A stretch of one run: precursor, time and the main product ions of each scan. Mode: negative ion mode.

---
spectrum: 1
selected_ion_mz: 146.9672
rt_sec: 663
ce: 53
peak_mz: [61.988]
height: [100]

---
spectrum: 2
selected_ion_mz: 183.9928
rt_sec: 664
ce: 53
peak_mz: [68.996, 69.999, 91.990, 112.987, 113.990, 137.907]
height: [100, 35, 13, 7, 16, 8]

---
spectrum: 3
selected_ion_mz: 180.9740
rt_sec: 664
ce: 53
peak_mz: [54.910, 83.025, 92.921, 112.987]
height: [17, 100, 24, 25]

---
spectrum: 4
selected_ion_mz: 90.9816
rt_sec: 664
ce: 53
peak_mz: [51.319, 53.086, 53.232, 57.561, 57.811, 60.858, 66.827, 71.738, 75.012, 85.851, 87.411]
height: [80, 84, 77, 76, 85, 79, 81, 92, 89, 100, 97]

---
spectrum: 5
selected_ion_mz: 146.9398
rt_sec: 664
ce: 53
peak_mz: [61.988]
height: [100]

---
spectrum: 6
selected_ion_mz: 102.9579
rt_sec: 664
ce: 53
peak_mz: [59.014, 61.989, 90.055, 91.992, 99.851]
height: [100, 74, 30, 89, 31]

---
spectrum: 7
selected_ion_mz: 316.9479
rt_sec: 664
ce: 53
peak_mz: [54.402, 58.827, 61.988, 63.286, 64.715, 65.575, 65.647, 109.248, 131.914, 156.280, 177.191, 178.344, 280.435]
height: [36, 39, 100, 38, 38, 44, 38, 42, 44, 52, 47, 50, 53]

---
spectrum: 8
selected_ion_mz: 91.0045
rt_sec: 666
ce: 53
peak_mz: [50.511, 54.248, 55.442, 64.931, 65.433, 66.975, 68.412, 88.807]
height: [79, 83, 80, 80, 83, 82, 90, 100]

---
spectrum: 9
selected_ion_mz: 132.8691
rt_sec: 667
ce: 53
peak_mz: [59.970, 68.996, 93.024, 112.987, 129.964, 132.869]
height: [2, 23, 2, 4, 2, 100]

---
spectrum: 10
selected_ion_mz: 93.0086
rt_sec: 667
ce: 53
peak_mz: [65.015, 71.057, 72.431, 93.010]
height: [62, 35, 32, 100]

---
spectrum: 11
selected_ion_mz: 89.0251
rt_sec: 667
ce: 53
peak_mz: [56.656, 67.535, 76.022, 79.536, 81.169, 83.583, 89.025]
height: [5, 6, 5, 5, 6, 6, 100]

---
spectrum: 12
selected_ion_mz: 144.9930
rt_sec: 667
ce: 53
peak_mz: [66.024, 78.966, 80.996, 91.990, 96.977, 98.973, 99.927, 101.062, 104.865, 115.922]
height: [16, 100, 92, 17, 30, 71, 17, 16, 15, 20]

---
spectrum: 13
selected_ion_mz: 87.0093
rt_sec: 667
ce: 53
peak_mz: [56.341, 80.454, 87.010]
height: [32, 38, 100]

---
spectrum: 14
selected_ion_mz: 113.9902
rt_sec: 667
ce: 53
peak_mz: [68.996, 69.999, 79.884, 83.047]
height: [100, 91, 15, 15]

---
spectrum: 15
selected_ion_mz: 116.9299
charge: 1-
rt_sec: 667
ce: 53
peak_mz: [52.093, 52.351, 61.233, 80.267, 87.356, 99.927, 111.924, 116.930]
height: [8, 8, 9, 10, 9, 100, 9, 59]

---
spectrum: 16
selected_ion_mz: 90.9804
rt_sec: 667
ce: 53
peak_mz: [57.005, 65.944, 66.969]
height: [100, 90, 86]

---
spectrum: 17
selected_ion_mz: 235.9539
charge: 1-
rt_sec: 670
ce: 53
peak_mz: [61.988]
height: [100]

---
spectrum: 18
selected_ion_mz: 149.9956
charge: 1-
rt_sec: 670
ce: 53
peak_mz: [55.566, 59.858, 68.517, 69.947, 88.856, 106.006, 115.184, 129.239, 149.996]
height: [46, 34, 42, 39, 40, 81, 45, 39, 100]

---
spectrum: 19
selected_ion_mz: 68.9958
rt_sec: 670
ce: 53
peak_mz: [51.251, 56.888]
height: [100, 100]

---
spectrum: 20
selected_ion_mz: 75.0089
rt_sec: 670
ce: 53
peak_mz: [72.993, 75.009]
height: [5, 100]

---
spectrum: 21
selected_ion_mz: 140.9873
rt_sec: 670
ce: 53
peak_mz: [62.985, 68.996, 76.950, 77.023, 85.121]
height: [17, 100, 20, 16, 17]

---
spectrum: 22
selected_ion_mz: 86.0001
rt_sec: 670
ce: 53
peak_mz: [51.373, 51.654, 54.600, 56.302, 57.348, 57.351, 58.276, 77.066, 77.564, 86.000]
height: [8, 8, 8, 8, 9, 10, 9, 9, 8, 100]

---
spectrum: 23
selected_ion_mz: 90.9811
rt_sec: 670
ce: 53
peak_mz: [51.775, 55.835, 56.652, 68.075, 68.670, 73.486, 83.834, 84.745]
height: [79, 85, 76, 81, 92, 84, 90, 100]

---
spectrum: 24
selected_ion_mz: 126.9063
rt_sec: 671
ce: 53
peak_mz: [72.021, 82.947, 91.993, 126.906]
height: [8, 84, 8, 100]

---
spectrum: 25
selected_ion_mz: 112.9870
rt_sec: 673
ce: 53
peak_mz: [68.996, 112.987]
height: [100, 4]

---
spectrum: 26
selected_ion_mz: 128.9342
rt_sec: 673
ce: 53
peak_mz: [56.832, 56.918, 83.521, 83.632, 84.944, 99.941, 123.259]
height: [20, 18, 22, 22, 100, 19, 21]

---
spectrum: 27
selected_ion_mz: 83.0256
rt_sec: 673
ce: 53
peak_mz: [51.196, 69.734, 83.026]
height: [7, 6, 100]

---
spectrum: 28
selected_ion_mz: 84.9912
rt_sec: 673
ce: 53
peak_mz: [57.971, 59.236, 67.872, 71.203, 75.579, 79.929, 84.991]
height: [14, 12, 14, 14, 16, 17, 100]

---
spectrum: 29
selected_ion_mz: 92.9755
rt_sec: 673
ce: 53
peak_mz: [51.791, 54.244, 57.571, 65.015, 76.629, 80.864]
height: [47, 43, 57, 100, 60, 51]

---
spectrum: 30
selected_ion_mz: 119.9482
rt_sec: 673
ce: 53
peak_mz: [51.903, 61.988, 91.989, 92.939]
height: [11, 100, 15, 13]

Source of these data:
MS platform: Thermo Q Exactive Orbitrap
Study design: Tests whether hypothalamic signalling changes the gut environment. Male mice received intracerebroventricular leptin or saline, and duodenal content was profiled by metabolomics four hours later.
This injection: run type: blank
Project: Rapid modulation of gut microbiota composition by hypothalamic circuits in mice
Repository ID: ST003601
